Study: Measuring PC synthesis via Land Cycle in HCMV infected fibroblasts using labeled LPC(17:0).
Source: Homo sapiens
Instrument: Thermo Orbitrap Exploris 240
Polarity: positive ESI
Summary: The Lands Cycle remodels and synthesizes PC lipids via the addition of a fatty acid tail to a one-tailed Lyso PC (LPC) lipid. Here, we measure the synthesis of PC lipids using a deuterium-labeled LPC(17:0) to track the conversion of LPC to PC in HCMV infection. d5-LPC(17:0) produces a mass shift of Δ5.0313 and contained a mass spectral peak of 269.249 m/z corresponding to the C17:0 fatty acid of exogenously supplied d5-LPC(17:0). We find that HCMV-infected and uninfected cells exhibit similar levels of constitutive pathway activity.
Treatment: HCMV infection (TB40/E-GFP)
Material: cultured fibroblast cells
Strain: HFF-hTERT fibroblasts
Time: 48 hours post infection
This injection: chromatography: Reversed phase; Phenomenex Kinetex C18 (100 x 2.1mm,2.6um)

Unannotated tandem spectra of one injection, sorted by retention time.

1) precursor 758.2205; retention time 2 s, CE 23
144.882 : 61
149.045 : 108
221.085 : 147
225.044 : 75
228.962 : 75
232.025 : 46
239.095 : 167
281.050 : 330
295.103 : 106
299.062 : 999
326.162 : 58
341.018 : 94
355.070 : 521
359.028 : 378
409.407 : 50
415.036 : 349
422.776 : 50
429.089 : 627
493.090 : 57
503.107 : 474
592.666 : 59
641.049 : 62

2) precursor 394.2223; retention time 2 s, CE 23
55.922 : 999
79.945 : 963
93.881 : 919
116.989 : 894
137.840 : 888

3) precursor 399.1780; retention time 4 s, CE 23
70.883 : 19
124.870 : 22
228.970 : 21
399.177 : 999

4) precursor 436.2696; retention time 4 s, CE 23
60.982 : 753
118.026 : 827
203.071 : 806
228.971 : 999
324.696 : 860
359.697 : 887

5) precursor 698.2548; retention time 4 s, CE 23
88.978 : 969
135.827 : 852
144.087 : 805
153.883 : 999
227.754 : 857
228.250 : 900
251.007 : 997
390.426 : 842

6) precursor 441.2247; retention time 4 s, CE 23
54.948 : 33
88.978 : 37
105.025 : 33
202.089 : 70
390.249 : 34
441.224 : 999

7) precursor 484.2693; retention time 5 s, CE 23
228.965 : 411
275.018 : 226
366.312 : 254
373.932 : 250
484.276 : 999

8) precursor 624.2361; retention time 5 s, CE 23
67.899 : 899
72.105 : 786
163.214 : 918
201.071 : 871
266.250 : 885
298.984 : 999
396.326 : 941
410.733 : 909
552.761 : 975

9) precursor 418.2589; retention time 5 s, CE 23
51.221 : 739
54.469 : 880
58.505 : 765
61.191 : 873
65.929 : 999
86.854 : 736
106.752 : 775
110.671 : 854
114.476 : 923
160.032 : 842
169.254 : 949
172.398 : 759
207.443 : 805
237.405 : 812
296.264 : 799

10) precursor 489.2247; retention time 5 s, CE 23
88.978 : 64
184.227 : 44
202.089 : 96
312.697 : 49
336.239 : 54
336.794 : 46
351.019 : 45
357.426 : 46
489.225 : 999

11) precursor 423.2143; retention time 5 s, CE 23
101.133 : 54
129.918 : 54
149.095 : 57
275.982 : 51
355.213 : 55
423.214 : 999

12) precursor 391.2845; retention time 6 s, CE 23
88.978 : 969
155.889 : 909
171.181 : 979
230.121 : 999
258.193 : 912
356.832 : 995
356.863 : 885

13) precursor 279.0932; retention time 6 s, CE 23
60.945 : 41
89.927 : 42
202.089 : 89
227.833 : 38
236.937 : 43
264.896 : 40
279.093 : 999

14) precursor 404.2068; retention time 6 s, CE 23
57.669 : 905
84.355 : 852
85.413 : 722
87.190 : 919
136.202 : 999
228.796 : 893
254.466 : 814
271.461 : 863
354.944 : 880
379.818 : 891

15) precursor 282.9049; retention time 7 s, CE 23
63.086 : 999
64.947 : 898
66.017 : 917

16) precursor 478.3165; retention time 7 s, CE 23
73.882 : 950
83.995 : 999
121.979 : 891
126.941 : 920
130.111 : 967
185.858 : 897
222.090 : 957

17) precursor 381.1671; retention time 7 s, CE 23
88.978 : 61
211.030 : 49
349.661 : 61
381.167 : 999

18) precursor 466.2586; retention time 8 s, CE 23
100.870 : 900
113.041 : 879
124.924 : 999
133.161 : 915
141.160 : 890
185.888 : 921
193.880 : 904
209.778 : 866
347.705 : 896

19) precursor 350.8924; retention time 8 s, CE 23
60.999 : 799
75.078 : 711
90.977 : 892
108.090 : 780
228.962 : 971
282.906 : 969
319.010 : 999

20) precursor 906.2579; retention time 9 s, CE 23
129.080 : 461
228.966 : 434
261.277 : 453
355.069 : 613
429.089 : 999
647.900 : 437
721.155 : 541

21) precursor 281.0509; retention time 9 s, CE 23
50.118 : 237
57.833 : 236
60.676 : 253
65.985 : 259
69.245 : 278
76.415 : 253
98.815 : 239
100.486 : 233
107.770 : 235
248.486 : 333
281.050 : 999

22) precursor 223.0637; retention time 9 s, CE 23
50.680 : 171
51.853 : 182
54.050 : 165
56.686 : 161
66.265 : 192
77.745 : 163
99.323 : 178
130.740 : 153
136.320 : 172
223.064 : 999

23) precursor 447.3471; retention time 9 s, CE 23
202.089 : 999
280.806 : 466
288.254 : 520
338.038 : 474
429.148 : 621

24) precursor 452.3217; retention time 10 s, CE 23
68.536 : 509
69.436 : 463
79.142 : 569
90.037 : 525
90.602 : 548
184.525 : 522
202.089 : 999
426.756 : 509

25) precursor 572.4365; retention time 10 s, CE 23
65.053 : 499
136.957 : 500
202.089 : 999
228.968 : 911
368.988 : 499
410.305 : 492

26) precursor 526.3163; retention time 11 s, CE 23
75.228 : 244
81.357 : 271
227.036 : 268
228.970 : 999
301.394 : 257

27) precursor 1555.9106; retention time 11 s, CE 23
227.021 : 182
228.966 : 999
271.320 : 224
463.133 : 185
534.956 : 166
596.642 : 160
898.635 : 161
1030.174 : 167
1030.533 : 172
1056.535 : 173
1138.386 : 200

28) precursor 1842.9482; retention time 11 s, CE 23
214.085 : 699
432.800 : 815
443.732 : 743
1053.111 : 999
1484.668 : 822

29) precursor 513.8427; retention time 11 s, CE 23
61.006 : 406
88.949 : 459
136.145 : 517
146.013 : 421
202.089 : 999
228.966 : 556
322.378 : 488
391.414 : 509
462.533 : 507

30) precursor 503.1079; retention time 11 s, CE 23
67.090 : 426
135.860 : 370
202.089 : 911
215.098 : 484
281.051 : 576
299.062 : 999
316.859 : 446
387.134 : 415
415.037 : 936
503.107 : 761

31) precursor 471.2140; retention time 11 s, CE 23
52.987 : 127
77.074 : 148
150.143 : 176
152.110 : 163
209.981 : 172
471.216 : 999

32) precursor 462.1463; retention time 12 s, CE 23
54.066 : 908
70.055 : 994
89.059 : 871
318.705 : 999

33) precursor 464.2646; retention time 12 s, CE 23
92.874 : 464
228.964 : 999
318.165 : 481
418.514 : 467

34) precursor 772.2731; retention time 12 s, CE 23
100.905 : 697
138.821 : 583
202.089 : 999
203.070 : 634

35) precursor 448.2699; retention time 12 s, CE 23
53.223 : 258
57.780 : 268
61.773 : 296
77.753 : 241
130.472 : 293
130.534 : 264
156.170 : 242
171.382 : 256
228.969 : 999
290.319 : 281

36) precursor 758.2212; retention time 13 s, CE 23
96.893 : 50
149.045 : 120
167.055 : 70
202.089 : 96
206.942 : 50
221.085 : 210
228.964 : 70
239.095 : 150
254.280 : 55
281.051 : 422
295.103 : 61
299.062 : 999
299.082 : 74
341.017 : 109
355.069 : 453
359.028 : 324
415.037 : 388
429.088 : 549
474.182 : 59
503.107 : 556
553.301 : 54
687.385 : 57
758.226 : 108

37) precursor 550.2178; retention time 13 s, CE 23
66.440 : 694
68.120 : 635
71.545 : 828
87.456 : 582
96.478 : 938
137.658 : 789
148.329 : 691
192.643 : 689
221.395 : 646
228.960 : 999
431.372 : 842
468.393 : 739

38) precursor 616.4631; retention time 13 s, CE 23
202.089 : 999
238.992 : 588
304.215 : 523
358.874 : 521
501.715 : 523

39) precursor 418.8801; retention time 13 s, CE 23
67.189 : 833
86.698 : 893
96.536 : 768
122.381 : 842
125.262 : 821
238.429 : 851
339.328 : 868
361.647 : 999

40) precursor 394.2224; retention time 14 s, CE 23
88.978 : 653
202.089 : 999
374.938 : 565
392.111 : 520
